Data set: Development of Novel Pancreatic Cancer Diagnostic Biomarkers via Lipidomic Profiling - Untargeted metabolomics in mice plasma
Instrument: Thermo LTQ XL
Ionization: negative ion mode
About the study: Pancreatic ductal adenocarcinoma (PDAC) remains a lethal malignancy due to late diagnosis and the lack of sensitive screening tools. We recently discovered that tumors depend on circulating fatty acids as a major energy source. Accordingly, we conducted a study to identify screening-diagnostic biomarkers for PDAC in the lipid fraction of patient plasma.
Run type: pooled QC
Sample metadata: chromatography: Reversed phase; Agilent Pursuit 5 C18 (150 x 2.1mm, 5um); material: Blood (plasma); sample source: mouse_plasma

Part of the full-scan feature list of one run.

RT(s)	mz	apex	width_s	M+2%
18	384.9	3.3e4	11	-
42	384.9	3.3e4	10	-
56	184.9	3.1e4	21	-
61	154.9	1.5e5	5	-
62	160.8	7.0e5	5	-
62	162.8	6.8e5	5	-
62	164.8	2.5e5	5	-
65	215.0	1.9e6	7	-
65	217.0	6.0e5	6	-
65	268.8	5.2e5	4	-
65	270.8	3.3e5	4	-
65	266.8	3.2e5	4	-
65	124.0	3.0e5	12	-
65	150.9	2.9e5	5	-
65	152.9	2.8e5	5	-
65	210.8	2.1e5	3	-
65	208.8	1.7e5	2	-
66	92.9	2.8e5	7	-
66	94.9	5.5e5	7	-
66	278.8	3.3e5	4	-
66	276.8	2.5e5	4	-
67	218.9	2.0e5	4	-
67	220.9	1.9e5	3	-
67	249.1	9.3e5	5	-
68	286.9	2.4e5	7	-
69	288.9	2.6e5	4	-
69	179.1	5.3e5	11	-
69	228.9	2.9e5	14	-
69	230.9	1.8e5	11	-
71	296.9	3.0e5	13	-
71	113.0	2.1e5	9	-
72	238.9	4.8e5	11	-
72	101.0	2.0e5	10	-
73	240.9	1.5e5	6	-
74	113.0	1.5e6	10	-
74	103.0	8.7e5	15	-
74	306.9	3.9e5	10	-
74	181.0	2.9e5	9	-
74	170.9	2.2e5	10	-
74	89.0	2.1e5	8	-
74	105.0	3.1e5	14	-
74	316.9	2.2e5	7	-
74	182.0	1.7e5	3	-
76	157.0	1.1e6	10	-
77	201.0	3.4e5	8	-
78	147.0	6.7e5	15	-
78	149.0	2.3e5	4	-
79	286.9	2.5e5	5	-
79	288.9	2.0e5	3	-
79	218.9	1.8e5	3	-
80	278.8	2.7e5	3	-
80	420.2	2.6e5	2	-
80	276.9	2.1e5	5	-
80	187.0	7.8e5	2	-
80	182.0	2.7e5	3	-
80	92.9	2.4e5	13	-
81	249.1	3.7e6	3	-
81	114.1	3.1e6	3	-
81	268.8	4.7e5	9	-
81	208.8	1.5e5	5	-
81	172.0	3.3e5	4	-
81	270.8	2.9e5	9	-
81	210.8	2.0e5	7	-
83	266.8	2.9e5	9	-
83	189.1	2.8e5	4	-
83	223.1	2.4e5	3	-
83	150.9	2.5e5	14	-
84	152.9	2.6e5	14	-
87	162.8	1.1e6	48	-
87	164.8	3.7e5	50	-
87	148.0	2.2e5	3	-
87	160.8	1.2e6	48	-
87	283.1	3.4e5	5	-
87	203.1	1.5e5	4	-
88	251.1	9.4e5	6	-
88	338.1	3.4e5	5	-
88	217.1	7.3e5	6	-
88	173.1	4.5e5	7	-
88	116.1	3.9e5	7	-
95	265.1	2.4e6	7	-
95	231.1	1.2e6	8	-
95	299.1	1.0e6	7	-
95	130.1	9.6e5	7	-
95	164.1	7.2e5	7	-
95	187.1	7.2e5	8	-
95	188.0	3.1e5	7	-
95	323.1	2.6e5	7	-
95	117.0	1.8e5	18	-
96	221.1	3.4e5	8	-
96	222.0	1.5e5	4	-
106	410.2	1.8e6	9	-
106	420.2	9.1e5	8	-
106	374.2	5.7e5	9	-
106	412.2	5.5e5	9	-
106	154.9	1.7e5	37	-
106	268.8	1.3e5	31	-
106	156.9	1.2e5	29	-
106	92.9	1.2e5	37	-
111	158.9	8.7e4	6	-
114	173.0	6.0e4	6	-
120	236.1	1.3e5	5	-
120	215.0	6.1e4	8	-
121	197.8	5.8e4	19	-
123	293.2	8.7e5	10	-
123	221.2	1.1e5	9	-
123	351.1	6.1e4	6	-
123	329.2	5.9e4	4	-
124	236.1	1.5e5	6	-
124	191.1	1.3e5	9	-
127	159.0	8.4e4	50	-
127	233.9	1.9e5	29	-
132	390.2	3.6e5	9	-
132	426.2	7.9e4	7	-
134	164.9	1.3e5	77	-
134	235.2	9.2e4	9	-
142	166.9	4.1e4	35	-
148	219.8	2.7e5	29	-
148	221.8	1.8e5	30	-
152	443.3	5.5e4	4	-
153	265.1	1.1e5	20	-
153	407.3	9.2e4	6	-
153	215.0	6.0e4	55	-
153	453.3	4.7e4	3	-
153	208.1	4.1e4	3	-
153	297.2	1.7e5	24	-
153	205.0	3.9e4	37	-
156	313.2	3.8e4	5	-
160	233.1	2.0e5	6	-
163	105.0	4.6e4	42	-
164	103.0	1.3e5	59	-
166	242.9	3.8e4	23	-
167	250.2	4.4e4	4	-
169	406.2	8.0e4	6	-
170	239.2	1.4e5	7	-
172	311.2	5.9e5	19	-
173	379.2	4.1e4	11	-
175	312.2	1.0e5	18	-
175	228.2	3.8e4	3	-
178	238.9	4.0e4	22	-
183	377.2	3.1e5	6	-
183	242.2	2.9e5	6	-
183	198.1	2.1e5	6	-
186	293.2	1.9e5	7	-
187	427.3	1.0e6	5	-
187	214.2	3.6e5	6	-
187	240.2	3.5e5	6	-
187	429.3	3.0e5	5	-
187	391.3	1.0e7	6	3
187	325.2	1.2e6	12	-
187	459.3	4.8e5	6	-
187	449.3	4.7e5	6	-
187	451.2	1.5e5	5	-
192	241.2	2.1e5	5	-
192	103.0	1.2e5	29	-
192	295.2	1.1e5	5	-
192	164.9	6.5e4	9	-
193	250.1	5.1e5	6	-
193	175.0	1.8e5	82	-
196	362.2	4.8e4	3	-
197	407.2	1.0e5	8	-
198	339.2	1.4e6	11	4
198	249.0	5.9e4	7	-
200	257.2	5.8e4	5	-
201	391.2	2.9e5	4	-
201	256.2	2.1e5	5	-
201	277.2	1.9e5	5	-
201	297.2	1.4e5	8	-
201	212.2	1.3e5	4	-
201	267.2	1.0e5	4	-
201	313.1	1.0e5	5	-
201	323.2	9.3e4	3	-
201	388.2	9.1e4	4	-
204	417.2	8.5e4	8	-
204	321.2	1.3e6	8	-
204	635.3	2.3e5	8	-
204	659.3	2.0e5	7	-
204	433.2	1.2e5	4	-
206	611.3	2.7e5	10	-
207	489.3	9.4e4	8	-
209	485.3	2.0e5	8	-
209	113.0	2.7e5	62	-
209	243.2	8.5e4	12	-
209	181.0	5.6e4	13	-
210	249.0	6.0e4	14	-
213	512.3	1.6e5	5	-
214	473.3	7.6e5	5	-
214	489.3	8.3e4	4	-
214	586.3	7.8e4	4	-
214	587.3	2.8e5	5	-
214	588.5	2.8e5	3	-
214	169.0	1.2e5	104	-
214	452.3	7.7e4	4	-
214	257.2	7.5e4	18	-
215	562.3	1.5e5	5	-
217	405.2	1.0e5	4	-
217	270.2	9.6e4	4	-
219	613.3	1.0e5	6	-
220	538.3	3.3e5	5	-
221	378.2	6.6e4	2	-
221	613.3	1.2e5	4	-
